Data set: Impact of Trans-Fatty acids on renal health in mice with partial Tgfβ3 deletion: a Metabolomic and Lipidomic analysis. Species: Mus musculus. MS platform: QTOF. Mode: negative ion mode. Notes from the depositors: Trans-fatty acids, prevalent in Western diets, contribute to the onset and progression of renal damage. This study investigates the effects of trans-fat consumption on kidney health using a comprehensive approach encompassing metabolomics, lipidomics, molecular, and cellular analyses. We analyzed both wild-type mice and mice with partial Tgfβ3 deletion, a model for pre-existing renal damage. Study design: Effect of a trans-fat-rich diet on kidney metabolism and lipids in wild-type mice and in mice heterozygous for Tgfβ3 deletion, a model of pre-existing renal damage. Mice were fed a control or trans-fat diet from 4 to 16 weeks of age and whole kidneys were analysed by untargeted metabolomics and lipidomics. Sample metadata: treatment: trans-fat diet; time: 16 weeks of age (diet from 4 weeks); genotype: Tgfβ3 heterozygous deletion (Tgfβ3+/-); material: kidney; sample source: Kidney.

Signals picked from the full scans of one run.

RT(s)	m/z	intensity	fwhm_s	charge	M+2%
46	277.845	2.5e3	4	-	-
46	332.018	2.5e3	6	-	-
46	277.073	2.5e3	5	-	-
46	217.884	2.3e3	6	-	-
46	385.138	2.0e3	6	-	-
46	212.002	1.9e3	6	-	-
46	347.992	1.6e3	4	-	-
46	524.177	1.6e3	5	-	-
46	279.090	1.5e3	9	-	-
46	153.868	1.3e3	4	-	-
46	134.895	1.2e3	6	-	-
46	372.107	1.2e3	5	-	-
46	97.030	1.0e3	9	-	-
46	148.008	8.9e2	5	-	-
46	292.872	8.5e2	5	-	-
47	403.149	3.1e3	8	-	-
47	290.874	3.1e3	6	-	-
47	288.876	3.0e3	6	-	-
47	200.863	2.9e3	6	-	-
47	146.983	2.8e3	7	-	-
47	397.903	2.8e3	5	-	-
47	311.884	2.8e3	4	-	-
47	223.848	2.6e3	4	-	-
47	231.879	2.5e3	4	-	-
47	183.879	2.4e3	5	-	-
47	436.008	2.4e3	6	-	-
47	228.886	2.2e3	4	-	-
47	202.859	2.1e3	6	-	-
47	151.896	2.0e3	4	-	-
47	156.893	1.9e3	7	-	-
47	617.174	1.8e3	7	-	-
47	655.156	1.8e3	4	-	-
47	145.862	1.8e3	5	-	-
47	242.983	1.8e3	5	-	-
47	399.901	1.8e3	6	-	-
47	551.173	1.6e3	4	-	-
47	191.860	1.5e3	4	-	-
47	236.021	1.4e3	6	-	-
47	410.098	1.3e3	4	-	-
47	193.857	1.3e3	5	-	-
47	158.889	1.3e3	4	-	-
47	594.147	1.3e3	4	-	-
47	332.994	1.2e3	7	-	-
47	257.819	1.1e3	6	-	-
47	217.931	1.1e3	7	-	-
47	148.981	1.0e3	7	-	-
47	497.024	9.5e2	7	-	-
47	239.017	9.2e2	6	-	-
48	159.843	2.7e3	6	-	-
48	344.112	2.6e3	6	-	-
48	166.865	2.5e3	7	-	-
48	389.132	2.4e3	8	-	-
48	202.877	2.4e3	5	-	-
48	1229.332	2.3e3	4	1	-
48	114.024	2.1e3	8	-	-
48	361.929	1.8e3	5	-	-
48	125.098	1.8e3	11	-	-
48	182.059	1.6e3	10	-	-
48	150.904	1.6e3	4	-	-
48	217.052	1.4e3	5	-	-
48	173.082	1.4e3	5	-	-
48	385.051	1.3e3	7	-	-
48	329.902	1.3e3	6	-	-
48	198.888	1.3e3	4	-	-
48	207.012	1.2e3	4	-	-
48	176.905	9.8e2	6	-	-
48	547.084	9.5e2	5	-	-
48	569.065	9.4e2	4	-	-
48	806.986	8.5e2	50	-	-
49	559.204	3.1e3	9	-	-
49	365.923	2.7e3	9	-	-
49	362.934	2.5e3	6	-	-
49	171.103	2.3e3	6	-	-
49	364.929	1.9e3	7	-	-
49	180.918	1.9e3	16	-	-
49	1010.026	1.9e3	5	-	-
49	201.113	1.8e3	4	-	-
49	118.899	1.5e3	8	-	-
49	225.019	1.5e3	7	-	-
49	122.876	1.4e3	5	-	-
49	133.904	1.3e3	7	-	-
49	243.027	1.2e3	10	-	-
49	172.099	1.2e3	4	-	-
49	199.040	1.2e3	5	-	-
49	437.946	1.1e3	6	-	-
49	168.989	1.1e3	13	-	-
49	585.041	9.9e2	5	-	-
49	444.029	9.8e2	12	-	-
49	439.943	9.7e2	10	-	-
49	787.242	9.3e2	4	-	-
49	511.968	9.0e2	5	-	-
49	781.954	8.6e2	313	-	-
50	134.865	3.0e3	20	-	-
50	132.868	2.8e3	16	-	-
50	126.936	2.4e3	4	-	-
50	313.118	2.3e3	6	-	-
50	236.097	2.0e3	5	-	-
50	277.122	2.0e3	10	-	-
50	197.990	1.7e3	4	-	-
50	68.996	1.6e3	3	-	-
50	376.067	1.4e3	10	-	-
50	225.056	1.3e3	13	-	-
50	228.988	1.2e3	16	-	-
50	281.141	1.0e3	8	-	-
50	172.988	1.0e3	9	-	-
50	386.062	9.0e2	8	-	-
50	225.112	8.7e2	7	-	-
50	745.958	8.6e2	13	-	-
50	245.085	8.6e2	7	-	-
50	498.288	8.5e2	4	-	-
51	382.002	3.0e3	6	1	-
51	213.016	2.0e3	5	-	-
51	201.039	2.0e3	6	-	-
51	227.072	1.7e3	9	-	-
51	354.064	1.5e3	11	-	-
51	178.993	1.4e3	4	-	-
51	269.132	1.4e3	14	-	-
51	297.151	1.4e3	9	-	-
51	256.936	1.3e3	11	-	-
51	136.863	1.2e3	17	-	-
51	255.066	1.2e3	6	-	-
51	353.049	1.2e3	8	-	-
51	456.021	1.2e3	8	-	-
51	279.125	1.0e3	6	-	-
51	795.952	9.8e2	34	-	-
51	337.004	9.2e2	10	-	-
51	327.964	9.1e2	31	-	-
52	401.020	2.3e3	15	-	-
52	342.005	1.9e3	14	-	-
52	135.044	1.8e3	4	-	-
52	372.963	1.7e3	11	-	-
52	144.959	1.6e3	13	-	-
52	356.993	1.3e3	16	-	-
52	299.027	1.2e3	27	-	-
52	137.025	1.2e3	11	-	-
52	253.006	1.0e3	5	-	-
52	188.949	9.9e2	13	-	-
52	331.098	9.6e2	12	-	-
52	327.183	8.7e2	6	-	-
53	341.023	2.8e3	13	-	-
53	128.960	2.1e3	10	-	-
53	150.981	1.6e3	18	-	-
53	176.980	1.5e3	34	-	-
53	267.968	1.5e3	17	-	-
53	151.040	1.4e3	9	-	-
53	327.135	1.2e3	5	-	-
53	329.233	1.2e3	5	-	-
53	241.053	1.1e3	13	-	-
53	156.996	9.1e2	24	-	-
53	403.980	8.8e2	13	-	-
53	193.088	8.5e2	10	-	-
54	340.996	3.0e3	19	-	-
54	136.910	2.6e3	14	-	-
54	209.085	1.7e3	6	-	-
54	370.088	1.3e3	14	-	-
54	363.009	1.0e3	13	-	-
54	211.134	9.6e2	11	-	-
55	399.922	2.8e3	4	-	-
55	260.976	2.6e3	4	-	-
55	92.920	2.4e3	137	-	-
55	217.899	2.3e3	5	-	-
55	303.944	2.1e3	9	-	-
55	227.928	2.0e3	5	-	-
55	401.918	1.7e3	4	-	-
55	183.938	1.7e3	6	-	-
55	219.897	1.5e3	5	-	-
55	402.026	1.4e3	11	-	-
55	331.978	1.4e3	8	-	-
55	236.971	1.4e3	6	-	-
55	218.907	1.4e3	4	-	-
55	272.927	1.4e3	5	-	-
56	417.074	2.4e3	8	1	-
56	218.982	2.1e3	7	-	-
56	391.961	1.7e3	9	-	-
56	90.905	1.6e3	35	-	-
56	290.967	1.6e3	5	-	-
56	274.991	1.5e3	5	-	-
56	166.995	1.2e3	72	-	-
56	204.988	1.1e3	7	-	-
56	393.957	1.0e3	14	-	-
57	209.155	1.6e3	6	-	-
57	348.096	1.2e3	14	-	-
57	1047.937	1.1e3	46	-	-
57	94.918	1.1e3	66	-	-
57	368.006	9.0e2	102	-	-
58	244.975	1.6e3	10	-	-
58	310.986	8.6e2	10	-	-
59	152.979	2.6e3	33	-	-
59	229.011	1.4e3	91	-	-
59	123.005	1.4e3	38	-	-
59	102.934	1.2e3	10	-	-
60	108.989	2.0e3	54	-	-
60	255.106	1.9e3	7	-	-
60	303.030	1.4e3	121	-	-
61	293.987	2.0e3	194	-	-
61	533.024	1.9e3	506	-	-
61	265.972	1.8e3	335	-	-
61	460.003	1.7e3	215	-	-
62	459.203	2.2e3	8	1	-
62	267.114	2.2e3	6	-	-
62	529.166	1.5e3	6	-	-
62	503.167	1.4e3	5	-	-
62	548.091	1.4e3	5	-	-
63	221.154	2.3e3	5	-	-
63	90.998	2.3e3	187	-	-
63	236.105	1.9e3	5	-	-
63	294.181	1.3e3	6	-	-
63	195.139	1.2e3	5	-	-
63	327.034	1.1e3	193	-	-
63	425.063	9.6e2	14	-	-
63	342.979	9.2e2	15	-	-
63	681.060	8.5e2	50	-	-
64	295.993	1.7e3	74	-	-
64	241.145	1.7e3	4	-	-
64	221.975	9.4e2	16	-	-
65	345.207	2.3e3	5	-	-
65	193.032	1.2e3	24	-	-
65	343.213	1.0e3	5	-	-
65	176.951	1.0e3	13	-	-
65	344.154	9.8e2	4	-	-
65	292.985	8.9e2	9	-	-
66	154.975	2.9e3	198	-	-
66	370.003	1.9e3	510	-	-
66	456.010	9.4e2	24	-	-
67	235.926	1.8e3	64	-	-
67	411.106	9.7e2	14	-	-
68	174.878	9.0e2	42	-	-
69	218.868	1.3e3	44	-	-
69	417.232	1.2e3	10	-	-
69	186.935	1.2e3	28	-	-
69	119.010	9.3e2	39	-	-
69	150.914	8.7e2	110	-	-
69	296.992	8.6e2	48	-	-
70	459.005	2.5e3	510	-	-
70	154.991	1.0e3	5	-	-
71	311.223	1.3e3	11	-	-
71	393.113	1.1e3	14	-	-
72	147.965	2.2e3	249	-	-
72	376.951	1.0e3	158	-	-
73	387.287	2.2e3	5	-	-
73	352.858	1.8e3	19	-	-
73	477.067	1.3e3	138	-	-
73	225.004	1.2e3	80	-	-
73	151.892	9.6e2	34	-	-
73	311.962	8.8e2	19	-	-
74	221.973	1.0e3	17	-	-
74	253.921	9.8e2	17	-	-
75	58.959	1.9e3	94	-	-
75	413.003	1.4e3	187	-	-
75	285.040	1.0e3	86	-	-
76	211.001	1.4e3	57	-	-
76	217.861	1.4e3	87	-	-
77	194.924	9.5e2	24	-	-
78	211.020	1.9e3	124	-	-
78	255.942	1.1e3	68	-	-
79	310.965	1.7e3	188	-	-
79	340.986	1.2e3	88	-	-
81	429.048	2.8e3	209	-	-
81	173.871	1.4e3	66	-	-
81	236.951	1.2e3	24	-	-
81	248.964	1.1e3	40	-	-
82	403.048	2.3e3	180	-	-
82	330.031	2.1e3	210	-	-
82	307.856	1.7e3	679	-	-
82	431.047	9.7e2	23	-	-
83	485.216	1.5e3	5	-	-
83	262.859	9.8e2	76	-	-
83	269.212	8.4e2	23	-	-
84	331.028	1.5e3	80	-	-
86	350.126	1.5e3	6	-	-
86	330.953	1.5e3	150	-	-
86	395.106	1.1e3	4	-	-
87	315.254	2.0e3	6	-	-
87	1186.149	1.8e3	6	1	-
87	236.955	9.6e2	8	-	-
89	219.968	1.8e3	144	-	-
89	230.956	9.5e2	64	-	-
89	347.093	8.9e2	7	-	-
91	430.048	1.0e3	246	-	-
91	221.969	8.8e2	10	-	-
92	181.926	1.7e3	84	-	-
92	365.141	1.1e3	5	-	-
92	329.213	1.1e3	5	-	-
93	281.968	1.1e3	41	-	-
94	352.860	1.8e3	42	-	-
94	355.987	1.5e3	207	-	-
95	271.227	8.8e2	9	-	-
96	180.900	1.3e3	117	-	-
97	377.162	2.5e3	6	1	-
97	323.169	2.2e3	17	-	-
97	431.243	1.6e3	7	-	-
97	283.008	1.0e3	89	-	-
97	394.153	9.0e2	4	-	-
98	333.144	1.2e3	12	-	-
98	241.067	9.5e2	4	-	-
99	492.354	2.4e3	5	1	-
99	295.228	2.1e3	8	-	-
99	485.140	2.1e3	15	1	-
100	255.233	1.7e3	8	-	-
100	651.068	8.6e2	8	-	-
101	221.155	1.2e3	6	-	-
101	248.966	8.8e2	31	-	-
102	421.189	1.6e3	6	-	-
102	250.145	1.1e3	6	-	-
102	275.168	1.1e3	5	-	-
102	292.983	8.5e2	30	-	-
103	650.065	1.1e3	14	-	-
103	803.071	1.0e3	31	1	-
103	300.048	9.8e2	80	-	-
105	194.922	8.7e2	5	-	-
106	319.228	1.1e3	15	-	-
108	197.028	2.9e3	12	-	-
108	394.176	1.0e3	18	-	-
108	184.016	1.0e3	12	-	-
108	198.035	8.9e2	14	-	-
109	529.306	2.5e3	6	1	-
109	573.332	1.7e3	6	-	-
109	365.233	8.7e2	6	-	-
110	328.186	1.6e3	11	-	-
110	442.165	9.1e2	8	-	-
110	617.356	8.8e2	6	-	-
110	461.160	8.4e2	9	-	-
111	184.003	1.3e3	36	-	-
112	534.022	1.3e3	337	-	-
112	518.370	8.4e2	6	-	-
113	420.844	8.4e2	67	-	-
114	151.895	1.3e3	28	-	-
114	311.961	8.5e2	38	-	-
115	281.249	1.8e3	10	-	-
115	248.582	9.8e2	45	-	-
117	459.275	2.5e3	7	1	-
117	236.951	1.1e3	77	-	-
117	310.987	8.9e2	6	-	-
118	152.898	1.2e3	102	-	-
119	361.167	2.6e3	6	-	-
119	619.289	1.9e3	7	1	-
119	1214.180	8.9e2	5	-	-
119	378.157	8.5e2	5	-	-
121	337.200	1.3e3	9	-	-
121	256.936	9.5e2	11	-	-
121	248.962	9.2e2	10	-	-
123	243.027	8.4e2	121	-	-
124	386.237	1.2e3	7	-	-
125	555.274	1.7e3	15	-	-
127	471.115	8.4e2	28	-	-
128	531.273	1.5e3	13	1	-
129	450.263	1.6e3	12	-	-
129	184.015	9.7e2	8	-	-
130	401.975	8.4e2	200	-	-
132	235.926	1.4e3	21	-	-
132	299.259	1.1e3	12	-	-
132	119.010	9.5e2	44	-	-
133	279.233	2.0e3	24	-	-
133	304.237	1.3e3	6	-	-
134	538.315	3.0e3	19	1	-
135	633.322	8.8e2	7	-	-
136	346.056	1.2e3	126	-	-
136	405.194	1.0e3	7	-	-
137	221.975	9.0e2	6	-	-
138	362.237	1.7e3	7	-	-
139	327.234	1.7e3	10	-	-
139	403.195	9.4e2	15	-	-
139	131.897	9.1e2	128	-	-
140	592.265	1.9e3	7	1	-
140	294.188	1.1e3	20	-	-
141	600.202	2.1e3	7	1	-
141	520.385	2.0e3	6	1	-
141	645.201	1.6e3	9	-	-
141	196.037	9.3e2	9	-	-
141	249.150	9.0e2	6	-	-
142	283.265	1.2e3	12	-	-
142	590.248	1.2e3	7	-	-
142	599.196	1.0e3	6	-	-
142	631.226	9.3e2	7	-	-
142	636.254	9.2e2	12	-	-
143	353.210	2.9e3	24	1	-
143	598.252	1.2e3	7	-	-
144	452.279	3.1e3	8	1	-
145	552.310	3.2e3	10	1	-
145	680.318	1.3e3	10	1	-
145	186.935	9.6e2	57	-	-
146	281.968	1.4e3	74	-	-
146	218.983	9.1e2	104	-	-
147	305.216	2.4e3	9	-	-
147	656.318	1.7e3	14	1	-
147	733.252	8.7e2	13	-	-
148	632.319	2.3e3	12	1	-
148	249.979	1.4e3	32	-	-
148	683.386	1.4e3	9	1	-
148	459.276	1.4e3	8	-	-
148	709.254	9.1e2	15	1	-
151	616.298	1.0e3	13	-	-
152	430.006	1.8e3	207	-	-
153	513.311	1.9e3	8	-	-
153	259.022	1.1e3	122	-	-
153	557.289	9.6e2	11	-	-
153	221.968	8.9e2	9	-	-
154	407.188	2.5e3	7	1	-
156	557.334	1.1e3	8	-	-
157	388.253	1.9e3	11	1	-
